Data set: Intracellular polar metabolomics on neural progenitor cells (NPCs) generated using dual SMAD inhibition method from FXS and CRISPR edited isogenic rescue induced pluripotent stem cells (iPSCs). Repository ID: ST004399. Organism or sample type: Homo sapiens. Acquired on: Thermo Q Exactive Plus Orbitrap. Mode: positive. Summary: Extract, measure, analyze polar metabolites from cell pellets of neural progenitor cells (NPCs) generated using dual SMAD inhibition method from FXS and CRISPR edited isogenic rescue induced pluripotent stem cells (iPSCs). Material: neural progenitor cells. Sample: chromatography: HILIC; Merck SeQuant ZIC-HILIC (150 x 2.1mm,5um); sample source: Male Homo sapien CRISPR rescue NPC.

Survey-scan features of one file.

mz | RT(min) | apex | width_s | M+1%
215.102 | 8.35 | 5.9e4 | 19 | -
127.039 | 8.37 | 1.7e5 | 13 | -
177.025 | 8.37 | 1.6e5 | 10 | -
97.029 | 8.37 | 1.0e5 | 14 | -
180.087 | 8.37 | 1.0e5 | 28 | -
388.181 | 8.37 | 9.0e4 | 7 | -
495.101 | 8.37 | 7.4e4 | 7 | -
253.085 | 8.39 | 1.6e5 | 9 | -
252.191 | 8.39 | 1.1e5 | 58 | -
204.086 | 8.39 | 9.1e4 | 16 | -
172.060 | 8.39 | 8.8e4 | 7 | -
181.097 | 8.42 | 4.0e5 | 51 | -
183.113 | 8.42 | 3.7e5 | 27 | -
178.134 | 8.42 | 3.3e5 | 40 | -
210.123 | 8.42 | 2.4e5 | 33 | -
140.070 | 8.42 | 1.3e5 | 54 | -
155.042 | 8.42 | 1.3e5 | 14 | -
190.097 | 8.42 | 1.2e5 | 20 | -
145.049 | 8.42 | 1.1e5 | 10 | -
248.233 | 8.42 | 1.0e5 | 16 | -
179.081 | 8.42 | 9.5e4 | 19 | -
246.181 | 8.42 | 9.4e4 | 14 | -
143.118 | 8.42 | 9.1e4 | 28 | -
112.051 | 8.44 | 3.6e5 | 17 | -
146.980 | 8.44 | 2.9e5 | 43 | -
167.118 | 8.44 | 2.1e5 | 27 | -
190.071 | 8.44 | 2.0e5 | 16 | -
162.102 | 8.44 | 1.9e5 | 31 | -
163.086 | 8.44 | 1.7e5 | 56 | -
344.065 | 8.44 | 1.4e5 | 9 | -
197.092 | 8.44 | 1.4e5 | 38 | -
186.196 | 8.44 | 1.3e5 | 61 | -
141.051 | 8.44 | 1.2e5 | 21 | -
428.275 | 8.44 | 1.1e5 | 24 | -
237.087 | 8.44 | 1.1e5 | 23 | -
131.162 | 8.44 | 8.8e4 | 19 | -
117.066 | 8.44 | 7.7e4 | 13 | -
207.113 | 8.44 | 7.0e4 | 23 | -
169.133 | 8.44 | 5.9e4 | 6 | -
208.133 | 8.44 | 5.7e4 | 11 | -
277.199 | 8.47 | 1.2e5 | 26 | -
89.072 | 8.47 | 7.7e4 | 13 | -
361.182 | 8.49 | 4.0e5 | 13 | -
279.093 | 8.49 | 9.5e4 | 21 | -
222.123 | 8.51 | 1.4e5 | 26 | -
416.373 | 8.51 | 1.2e5 | 57 | -
112.112 | 8.51 | 1.1e5 | 28 | -
165.121 | 8.51 | 1.0e5 | 17 | -
374.036 | 8.51 | 9.6e4 | 11 | -
137.107 | 8.51 | 7.9e4 | 14 | -
145.170 | 8.51 | 7.9e4 | 14 | -
200.091 | 8.51 | 7.0e4 | 10 | -
89.073 | 8.51 | 6.3e4 | 9 | -
87.044 | 8.54 | 3.3e5 | 14 | -
179.048 | 8.54 | 2.8e5 | 13 | -
118.091 | 8.54 | 1.4e5 | 31 | -
118.082 | 8.54 | 1.3e5 | 17 | -
284.196 | 8.54 | 9.3e4 | 20 | -
386.068 | 8.54 | 9.3e4 | 13 | -
114.078 | 8.54 | 8.1e4 | 11 | -
163.144 | 8.54 | 7.9e4 | 21 | -
150.102 | 8.54 | 7.6e4 | 14 | -
214.155 | 8.54 | 6.8e4 | 10 | -
180.032 | 8.56 | 3.2e5 | 13 | -
245.059 | 8.56 | 1.7e5 | 9 | -
568.184 | 8.56 | 1.6e5 | 11 | -
138.066 | 8.56 | 8.8e4 | 21 | -
148.108 | 8.56 | 6.7e4 | 10 | -
176.139 | 8.56 | 5.6e4 | 13 | -
117.102 | 8.58 | 2.8e5 | 67 | -
352.054 | 8.58 | 2.8e5 | 13 | -
346.046 | 8.58 | 2.6e5 | 13 | -
222.112 | 8.58 | 1.2e5 | 19 | -
233.059 | 8.58 | 1.1e5 | 11 | -
355.041 | 8.58 | 1.1e5 | 9 | -
477.113 | 8.58 | 1.0e5 | 7 | -
541.160 | 8.58 | 9.5e4 | 9 | -
270.109 | 8.58 | 8.5e4 | 21 | -
333.060 | 8.61 | 4.6e5 | 7 | -
192.024 | 8.61 | 4.0e5 | 11 | -
183.080 | 8.61 | 2.8e5 | 11 | -
493.090 | 8.61 | 1.2e5 | 6 | -
339.064 | 8.61 | 1.1e5 | 7 | -
200.058 | 8.61 | 9.4e4 | 10 | -
519.178 | 8.61 | 8.5e4 | 9 | -
76.040 | 8.63 | 4.5e5 | 14 | -
85.029 | 8.63 | 3.2e5 | 11 | -
170.042 | 8.63 | 2.4e5 | 7 | -
220.019 | 8.63 | 2.2e5 | 7 | -
227.033 | 8.63 | 1.6e5 | 13 | -
252.107 | 8.63 | 1.0e5 | 7 | -
266.123 | 8.63 | 7.3e4 | 11 | -
131.034 | 8.66 | 4.2e5 | 10 | -
317.083 | 8.66 | 4.1e5 | 9 | -
174.128 | 8.66 | 1.8e5 | 26 | -
277.061 | 8.66 | 1.4e5 | 14 | -
161.128 | 8.66 | 1.3e5 | 78 | -
85.042 | 8.66 | 1.1e5 | 9 | -
211.056 | 8.66 | 1.0e5 | 9 | -
213.094 | 8.66 | 8.8e4 | 34 | -
362.009 | 8.68 | 1.8e5 | 6 | -
216.063 | 8.68 | 1.4e5 | 9 | -
209.149 | 8.68 | 1.1e5 | 26 | -
176.055 | 8.70 | 2.6e5 | 10 | -
240.086 | 8.70 | 1.8e5 | 8 | -
307.165 | 8.70 | 1.6e5 | 10 | -
148.044 | 8.70 | 1.3e5 | 10 | -
158.045 | 8.70 | 1.2e5 | 8 | -
256.081 | 8.70 | 1.1e5 | 17 | -
112.076 | 8.70 | 9.5e4 | 16 | -
119.085 | 8.70 | 9.0e4 | 68 | -
239.106 | 8.73 | 3.8e5 | 44 | -
172.080 | 8.73 | 8.5e4 | 10 | -
120.081 | 8.75 | 1.4e5 | 41 | -
172.097 | 8.75 | 1.3e5 | 71 | -
353.095 | 8.75 | 1.2e5 | 6 | -
378.123 | 8.77 | 2.2e5 | 10 | -
307.575 | 8.77 | 1.9e5 | 14 | -
124.041 | 8.77 | 1.5e5 | 47 | -
71.073 | 8.77 | 1.3e5 | 8 | -
487.072 | 8.80 | 4.5e5 | 13 | 26
582.210 | 8.80 | 4.3e5 | 11 | -
162.076 | 8.80 | 3.2e5 | 16 | -
166.026 | 8.80 | 2.4e5 | 10 | -
386.112 | 8.80 | 2.2e5 | 11 | -
390.102 | 8.80 | 1.9e5 | 8 | -
286.590 | 8.80 | 1.6e5 | 11 | -
160.181 | 8.80 | 1.2e5 | 81 | -
185.292 | 8.80 | 1.2e5 | 7 | -
327.571 | 8.80 | 1.0e5 | 16 | -
263.175 | 8.80 | 9.2e4 | 21 | -
82.014 | 8.80 | 8.7e4 | 50 | -
140.011 | 8.82 | 2.6e5 | 11 | -
473.138 | 8.82 | 1.9e5 | 14 | -
198.079 | 8.82 | 1.6e5 | 27 | -
159.076 | 8.82 | 1.4e5 | 47 | -
204.179 | 8.82 | 1.1e5 | 41 | -
184.055 | 8.84 | 4.1e5 | 6 | -
207.058 | 8.84 | 2.2e5 | 23 | -
578.227 | 8.84 | 2.2e5 | 16 | -
505.083 | 8.84 | 1.7e5 | 16 | -
297.588 | 8.84 | 1.6e5 | 11 | -
158.165 | 8.84 | 1.1e5 | 67 | -
116.034 | 8.87 | 2.1e5 | 10 | -
405.095 | 8.87 | 1.3e5 | 14 | -
316.574 | 8.87 | 8.9e4 | 7 | -
450.090 | 8.87 | 7.7e4 | 9 | -
74.024 | 8.89 | 1.8e5 | 14 | -
333.169 | 8.89 | 1.8e5 | 18 | -
417.142 | 8.89 | 1.4e5 | 21 | -
339.080 | 8.89 | 1.2e5 | 9 | -
116.127 | 8.89 | 5.8e4 | 10 | -
213.094 | 8.91 | 9.3e4 | 20 | -
114.078 | 8.91 | 8.1e4 | 77 | -
128.143 | 8.91 | 5.6e4 | 9 | -
231.181 | 8.94 | 1.3e5 | 44 | -
120.066 | 8.94 | 1.1e5 | 50 | -
433.116 | 8.94 | 9.9e4 | 16 | -
326.228 | 8.94 | 9.2e4 | 36 | -
358.218 | 8.94 | 7.9e4 | 9 | -
91.095 | 8.94 | 7.5e4 | 19 | -
248.233 | 8.96 | 9.9e4 | 9 | -
239.160 | 8.96 | 9.0e4 | 30 | -
165.113 | 8.96 | 8.6e4 | 184 | -
136.076 | 8.96 | 6.9e4 | 17 | -
315.206 | 8.99 | 9.5e4 | 21 | -
250.176 | 8.99 | 8.3e4 | 26 | -
339.373 | 8.99 | 5.7e4 | 24 | -
310.113 | 9.01 | 2.2e5 | 19 | -
140.070 | 9.01 | 1.1e5 | 14 | -
269.162 | 9.01 | 8.7e4 | 32 | -
271.103 | 9.01 | 6.2e4 | 7 | -
128.107 | 9.01 | 5.8e4 | 29 | -
164.070 | 9.01 | 5.4e4 | 13 | -
228.037 | 9.03 | 6.8e4 | 11 | -
292.102 | 9.03 | 6.6e4 | 13 | -
96.064 | 9.03 | 4.3e4 | 44 | -
431.072 | 9.06 | 1.2e5 | 11 | -
308.064 | 9.06 | 1.2e5 | 11 | -
103.087 | 9.06 | 7.3e4 | 20 | -
178.072 | 9.06 | 6.2e4 | 22 | -
227.125 | 9.08 | 3.0e5 | 10 | -
290.020 | 9.08 | 1.3e5 | 13 | -
118.091 | 9.08 | 1.1e5 | 14 | -
216.014 | 9.08 | 1.0e5 | 11 | -
106.100 | 9.08 | 9.7e4 | 39 | -
158.117 | 9.08 | 8.7e4 | 46 | -
791.153 | 9.08 | 8.7e4 | 14 | -
147.149 | 9.08 | 6.9e4 | 40 | -
245.113 | 9.11 | 4.2e5 | 11 | -
405.009 | 9.11 | 3.4e5 | 11 | -
630.071 | 9.11 | 2.8e5 | 16 | 23
71.074 | 9.11 | 1.9e5 | 27 | -
105.045 | 9.11 | 7.5e4 | 187 | -
653.146 | 9.11 | 7.3e4 | 11 | -
86.094 | 9.11 | 7.2e4 | 29 | -
168.065 | 9.13 | 2.7e5 | 19 | -
422.035 | 9.13 | 1.3e5 | 13 | -
115.063 | 9.13 | 8.5e4 | 14 | -
72.045 | 9.13 | 6.9e4 | 21 | -
